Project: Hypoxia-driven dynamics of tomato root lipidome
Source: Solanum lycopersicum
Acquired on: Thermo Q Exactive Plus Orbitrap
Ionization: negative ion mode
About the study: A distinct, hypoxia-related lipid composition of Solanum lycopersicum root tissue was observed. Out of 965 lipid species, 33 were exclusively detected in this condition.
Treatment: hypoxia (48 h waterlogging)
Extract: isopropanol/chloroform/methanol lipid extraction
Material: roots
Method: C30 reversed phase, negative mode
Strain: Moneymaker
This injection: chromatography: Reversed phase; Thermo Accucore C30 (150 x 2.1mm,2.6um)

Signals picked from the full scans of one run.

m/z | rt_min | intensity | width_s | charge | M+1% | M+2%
115.9150 | 9.16 | 6.1e4 | 11 | - | - | -
158.9821 | 9.18 | 6.4e4 | 4 | - | - | -
112.9447 | 9.19 | 1.2e5 | 3 | - | - | -
147.9200 | 9.20 | 1.0e5 | 98 | - | - | -
796.5134 | 9.21 | 2.6e5 | 17 | 1 | 48 | 19
619.4214 | 9.21 | 2.3e5 | 17 | 1 | 39 | 12
115.9599 | 9.23 | 7.4e4 | 15 | - | - | -
158.9689 | 9.23 | 6.3e4 | 6 | - | - | -
113.0229 | 9.24 | 1.7e5 | 4 | - | - | -
100.9245 | 9.26 | 2.3e5 | 7 | - | - | -
113.9875 | 9.28 | 4.4e5 | 5 | - | - | -
112.9454 | 9.28 | 1.3e5 | 9 | - | - | -
113.0238 | 9.28 | 1.2e5 | 7 | - | - | -
112.9800 | 9.29 | 1.5e5 | 7 | - | - | -
803.1968 | 9.33 | 1.3e5 | 5 | 1 | 76 | -
113.0223 | 9.35 | 1.2e5 | 2 | - | - | -
117.9275 | 9.36 | 2.5e5 | 3 | - | - | -
113.9875 | 9.38 | 4.4e5 | 5 | - | - | -
133.9223 | 9.38 | 2.3e5 | 9 | - | - | -
231.9312 | 9.38 | 1.2e5 | 80 | - | - | -
633.4371 | 9.38 | 1.1e5 | 10 | 1 | 42 | -
143.0702 | 9.38 | 6.8e4 | 46 | - | - | -
113.0231 | 9.40 | 1.7e5 | 3 | - | - | -
477.3947 | 9.41 | 1.6e5 | 8 | 1 | 32 | -
638.4401 | 9.42 | 1.5e5 | 8 | 1 | 34 | 13
112.9458 | 9.42 | 1.3e5 | 6 | - | - | -
113.0228 | 9.47 | 1.4e5 | 6 | - | - | -
112.9805 | 9.47 | 1.3e5 | 13 | - | - | -
113.9248 | 9.51 | 1.9e5 | 5 | - | - | -
146.9222 | 9.51 | 1.3e5 | 31 | - | - | -
248.9602 | 9.52 | 1.1e5 | 18 | - | - | -
839.4979 | 9.53 | 1.7e5 | 5 | 1 | 59 | 19
708.4611 | 9.53 | 1.2e5 | 7 | 1 | 45 | 17
829.4871 | 9.54 | 6.3e4 | 8 | 1 | 44 | -
817.4872 | 9.57 | 1.4e5 | 7 | 1 | 51 | 15
728.5320 | 9.57 | 6.6e4 | 6 | 1 | 45 | -
109.0663 | 9.58 | 1.2e5 | 6 | - | - | -
109.1778 | 9.58 | 6.5e4 | 6 | - | - | -
149.9357 | 9.60 | 4.0e5 | 26 | - | - | -
113.9248 | 9.60 | 3.4e5 | 4 | - | - | -
